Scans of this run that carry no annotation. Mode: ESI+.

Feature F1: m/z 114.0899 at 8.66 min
mz,intensity
79.0542,7
90.0009,6
92.9480,9
96.0039,4
99.0063,12
100.0035,9
108.0129,11
114.0901,100

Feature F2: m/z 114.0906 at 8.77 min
mz,intensity
94.0429,7
97.0626,7
99.0046,19
108.0107,8
110.9584,7
114.0892,100

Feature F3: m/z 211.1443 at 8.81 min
mz,intensity
86.0933,15
98.0569,13
107.0706,7
114.0884,8
123.0730,10
139.1400,8
153.0617,6
154.0722,5
182.1622,12
183.1325,7
211.1461,100

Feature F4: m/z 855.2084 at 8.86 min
mz,intensity
226.0351,6
285.0080,7
297.0798,8
298.0836,9
299.0602,14
301.0668,9
355.0726,19
356.0684,15
357.0700,8
371.0996,18
372.1005,13
373.0982,11
374.1055,9
430.0908,6
446.0638,6
446.1171,11
447.1218,10
855.2069,100

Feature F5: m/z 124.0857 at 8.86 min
mz,intensity
79.0486,7
84.0404,5
106.0728,6
124.0857,100

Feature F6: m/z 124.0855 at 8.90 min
mz,intensity
107.0784,6
124.0857,100

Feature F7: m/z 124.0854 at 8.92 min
mz,intensity
83.0557,11
84.0421,5
124.0863,100

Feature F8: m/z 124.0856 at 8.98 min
mz,intensity
101.9540,6
106.0703,10
107.0590,10
124.0870,100

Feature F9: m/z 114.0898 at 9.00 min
mz,intensity
79.0504,8
89.9970,9
96.0044,9
96.0762,6
97.0050,10
97.0604,5
98.0022,15
114.0896,100

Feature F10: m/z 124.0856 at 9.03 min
mz,intensity
123.0887,8
123.9645,15
124.0857,100

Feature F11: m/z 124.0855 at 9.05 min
mz,intensity
83.0568,16
84.0517,3
124.0865,100

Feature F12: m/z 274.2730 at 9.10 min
mz,intensity
93.0649,6
143.0822,6
172.9811,8
208.9107,10
255.2495,5
274.2705,100

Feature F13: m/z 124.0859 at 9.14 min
mz,intensity
84.0422,3
105.0320,4
106.0278,7
107.0594,6
124.0845,100

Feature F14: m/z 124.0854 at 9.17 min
mz,intensity
123.0887,10
123.9598,13
124.0849,100

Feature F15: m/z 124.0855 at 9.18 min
mz,intensity
115.9628,6
124.0863,100

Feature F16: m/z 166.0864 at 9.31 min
mz,intensity
80.9462,8
95.0461,6
120.0785,100
121.0822,16
121.9730,7
122.0749,6
124.0836,27
125.0785,9
126.0635,9
137.1292,9
138.0753,10
139.1170,5
149.0667,9

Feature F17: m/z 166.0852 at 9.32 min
mz,intensity
102.0632,7
120.0784,100
121.0631,6
121.0831,18
122.8923,5
124.0880,10
131.0453,6
131.9850,6
132.1548,5
139.1218,5
148.9650,5
149.0453,5
149.0614,10

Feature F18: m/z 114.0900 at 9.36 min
mz,intensity
79.0524,8
91.9402,9
97.0620,11
114.0899,100

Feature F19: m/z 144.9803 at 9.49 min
mz,intensity
98.0599,3
121.9640,100
122.9645,2
123.9616,9
131.9611,18
133.9573,5
144.9799,25

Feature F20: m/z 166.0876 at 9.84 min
mz,intensity
103.0510,18
107.0451,11
108.0627,8
117.0561,13
120.0788,100
121.0842,16
122.0093,6
124.0836,33
125.0630,8
125.0902,8
139.0865,5
139.1297,9
148.0839,15
149.0581,7
150.0597,10
166.0913,41

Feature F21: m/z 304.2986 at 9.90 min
mz,intensity
90.9753,6
91.0514,25
107.0474,9
129.0997,10
212.2354,20
218.0656,5
235.0918,8
266.1122,8
302.2786,8
302.3006,14
304.2961,100

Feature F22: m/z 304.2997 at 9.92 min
mz,intensity
91.0516,10
138.9041,4
140.9114,6
142.9379,4
183.1161,4
198.1865,5
212.2390,22
222.0698,4
302.2529,8
302.3058,9
304.3019,100

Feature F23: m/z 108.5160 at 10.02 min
mz,intensity
75.9424,6
79.0691,4
86.0037,6
87.0022,41
88.0030,43
93.0025,6
93.0145,10
93.9517,4
96.0066,63
97.0087,100
97.9948,7
100.0146,7
103.9356,7
105.9068,3
106.0130,57
107.0075,10

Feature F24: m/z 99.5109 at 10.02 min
mz,intensity
74.9381,1
87.0005,5
88.0026,50
89.0006,15
90.9531,2
92.0056,3
92.9447,3
93.0001,2
94.9412,2
96.0106,3
97.0088,100
97.0775,2
98.0064,22

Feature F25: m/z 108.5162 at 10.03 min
mz,intensity
77.9945,5
78.9978,4
84.0019,2
86.0053,12
87.0032,81
88.0037,11
90.9448,3
95.0117,6
96.0073,100
96.0738,3
96.1295,3
97.0071,29
98.0104,7
99.0117,4
104.0326,3
105.0133,14
105.0340,3
106.0139,3

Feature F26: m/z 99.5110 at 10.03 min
mz,intensity
75.9494,2
78.9988,1
87.0027,20
88.0033,24
89.0011,6
90.9450,6
93.0005,4
95.0194,2
95.9427,2
96.0082,30
96.1326,2
97.0082,100
97.0745,2
98.0065,12

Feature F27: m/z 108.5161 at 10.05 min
mz,intensity
77.9982,7
82.9964,1
86.0058,13
86.1173,1
87.0025,100
87.0270,1
88.0041,1
95.0098,8
96.0080,72
97.0082,6
98.0110,1
99.0122,2
99.9476,1
105.0134,9
106.0137,2

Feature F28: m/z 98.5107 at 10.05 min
mz,intensity
77.0100,5
77.9948,7
82.9950,5
86.0192,4
87.0026,100
88.0028,25
88.0216,5
88.9518,7
90.9465,9
92.9459,4
94.9390,6
96.0083,88
96.0690,2
97.0094,44

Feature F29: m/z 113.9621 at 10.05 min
mz,intensity
89.9994,6
90.9461,100
91.9469,2
92.9444,2
93.9520,1
99.0045,3
99.9460,1
100.9417,31
101.1339,1
101.9416,1
102.0085,5
108.0098,4
108.9570,21
109.0124,2
109.9576,2
110.9524,2
111.0145,3
113.9622,87

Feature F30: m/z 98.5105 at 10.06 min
mz,intensity
74.9436,1
77.9986,9
78.9967,1
82.9958,1
86.0041,5
87.0028,100
88.0021,3
90.9455,6
95.0083,5
95.9590,1
96.0078,97
96.0723,1
96.1332,1
97.0087,10

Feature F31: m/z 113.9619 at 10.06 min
mz,intensity
89.9352,1
89.9472,1
89.9998,2
90.9459,92
90.9977,2
92.9419,2
99.0043,1
99.0218,2
100.9425,18
101.0120,1
104.9602,1
108.0091,4
108.9565,35
109.0091,1
109.9552,1
113.9619,100

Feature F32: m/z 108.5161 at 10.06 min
mz,intensity
76.9994,1
77.9958,6
82.9949,2
86.0048,12
87.0029,100
87.0793,1
88.9503,1
89.9376,2
90.0077,1
94.0076,1
95.0096,6
95.0271,1
95.9553,1
96.0074,84
97.0145,2
98.0199,2
105.0137,5
106.0246,1

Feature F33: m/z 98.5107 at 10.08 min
mz,intensity
77.9974,5
86.0040,3
87.0026,100
88.0048,3
90.9459,6
95.0105,6
96.0076,94
96.0695,1
97.0088,8

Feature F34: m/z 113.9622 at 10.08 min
mz,intensity
89.9982,3
90.9457,100
90.9958,1
92.9462,3
93.9537,1
99.0045,1
100.0056,1
100.9418,20
108.0110,3
108.9573,22
110.9572,2
113.9620,84

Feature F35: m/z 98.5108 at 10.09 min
mz,intensity
77.9968,6
86.0038,3
86.9742,1
87.0026,100
88.0016,3
88.9498,2
90.0071,1
90.9457,4
95.0103,4
96.0079,95
97.0069,8

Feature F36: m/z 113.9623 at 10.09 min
mz,intensity
80.9932,1
90.0019,2
90.9459,100
90.9716,1
91.9449,3
99.0028,2
100.0056,2
100.9424,20
101.9406,1
102.0078,2
104.8877,1
106.9611,1
108.0110,3
108.9574,21
113.9624,83

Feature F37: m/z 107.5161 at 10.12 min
mz,intensity
76.9926,12
79.9418,12
86.0048,100
87.0002,42
88.9281,8
88.9634,11
89.9405,8
90.9462,10
93.0205,16
95.0084,48
96.0071,10
104.0148,25
105.9346,13
106.0140,11

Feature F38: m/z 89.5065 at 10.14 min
mz,intensity
77.0033,3
77.9961,5
82.9958,1
86.0053,3
86.9784,1
87.0029,100
87.0361,2

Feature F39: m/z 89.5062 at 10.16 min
mz,intensity
74.9981,2
76.9992,2
77.0103,2
77.9989,5
81.9433,2
82.9307,2
82.9947,2
86.0052,8
87.0027,100
88.0010,2

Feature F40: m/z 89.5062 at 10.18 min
mz,intensity
77.9970,2
86.0076,6
87.0026,100

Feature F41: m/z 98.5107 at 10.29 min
mz,intensity
87.0040,94
88.9565,10
90.9456,29
96.0085,100

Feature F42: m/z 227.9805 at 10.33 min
mz,intensity
74.9515,9
90.9477,12
97.0412,9
116.9454,8
117.9342,31
118.9407,9
128.9500,44
136.9570,13
146.9402,9
146.9619,17
160.9739,9
163.9386,70
167.9206,12
181.9517,100
186.9567,74
203.9277,8
204.9678,65
219.9835,8

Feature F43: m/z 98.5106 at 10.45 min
mz,intensity
77.9965,17
87.0022,85
90.9467,12
95.0068,11
96.0079,100

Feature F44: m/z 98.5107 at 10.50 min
mz,intensity
86.0034,22
87.0022,55
87.0962,4
90.0061,15
90.9469,13
95.0002,16
96.0081,100

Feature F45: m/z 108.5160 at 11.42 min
mz,intensity
87.0042,37
88.0209,7
96.0086,100

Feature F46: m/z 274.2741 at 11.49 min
mz,intensity
88.0737,11
93.0664,6
144.0439,4
145.0406,3
191.0988,4
254.2481,4
255.2496,8
256.2601,3
274.2766,100

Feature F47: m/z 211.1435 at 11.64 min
mz,intensity
98.0590,6
138.1156,5
153.0580,5
154.0692,8
165.0721,4
168.1555,4
183.1451,15
186.9209,4
187.1182,5
192.1003,6
193.1491,5
194.1146,6
208.7656,3
211.1456,100

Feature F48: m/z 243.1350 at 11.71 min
mz,intensity
88.0745,6
120.0851,10
145.0267,4
157.0016,6
180.1749,5
181.1029,16
185.9672,6
220.9715,5
239.9333,8
243.1333,100

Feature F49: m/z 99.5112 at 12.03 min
mz,intensity
79.9856,8
88.0002,16
97.0078,100
98.0110,15

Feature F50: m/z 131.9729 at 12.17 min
mz,intensity
83.9958,21
89.0012,53
90.9067,18
90.9484,28
97.0078,68
98.0031,21
99.9211,22
100.9393,16
103.9374,21
106.0135,65
109.0196,43
110.9576,24
111.0185,100
113.0161,27
118.9571,19
120.0250,64
126.9130,20
129.9544,17

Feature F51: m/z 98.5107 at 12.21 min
mz,intensity
77.9955,17
86.0069,9
87.0026,78
88.0066,11
90.9454,9
96.0065,100
97.0075,8

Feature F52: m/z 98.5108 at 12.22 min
mz,intensity
83.0837,10
87.0016,69
88.0041,19
88.0182,10
90.9453,4
96.0080,100

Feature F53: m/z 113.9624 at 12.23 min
mz,intensity
89.9616,13
90.9451,61
91.9491,7
91.9693,10
99.0039,10
100.9424,26
108.9591,17
113.9634,100

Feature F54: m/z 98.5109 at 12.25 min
mz,intensity
77.0115,8
77.9979,19
84.0021,8
87.0029,100
88.0214,21
88.9480,8
96.0080,78

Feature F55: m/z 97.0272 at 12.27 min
mz,intensity
76.9971,11
77.9954,8
87.0029,100
87.1189,10
88.9518,7

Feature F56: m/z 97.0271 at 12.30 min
mz,intensity
87.0029,100
90.9858,17
97.0277,15

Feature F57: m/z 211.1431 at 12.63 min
mz,intensity
84.9591,5
86.0966,27
98.0567,3
102.9699,4
114.0879,4
125.9797,4
126.0506,5
131.9230,4
138.9667,6
150.9659,3
154.0722,2
155.1461,4
183.0929,4
183.1429,3
185.0196,3
185.1409,5
195.1190,3
211.1415,100

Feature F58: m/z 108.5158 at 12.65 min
mz,intensity
81.0390,34
86.0049,47
86.8767,29
87.0039,87
87.0473,42
96.0080,100
106.0136,31

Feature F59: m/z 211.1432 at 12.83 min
mz,intensity
86.0939,9
87.0963,5
90.8951,2
98.0587,11
110.0660,3
112.0213,3
113.0685,2
124.9732,2
143.9933,3
148.9420,2
155.1483,4
166.1226,2
171.1080,2
178.0126,3
183.1465,5
184.1532,5
194.1078,4
211.1454,100

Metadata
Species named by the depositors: Homo sapiens
MS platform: maXis
Study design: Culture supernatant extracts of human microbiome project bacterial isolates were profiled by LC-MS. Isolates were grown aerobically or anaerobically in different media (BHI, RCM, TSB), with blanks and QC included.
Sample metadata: material: culture supernatant; method: C18 reverse phase, positive ESI, maXis Impact HD; setting: anaerobic; strain: Clostridium cadaveris CC88A; medium: reinforced clostridial medium; extract: SPE, 100% methanol elution
Project: HMP cultures full set
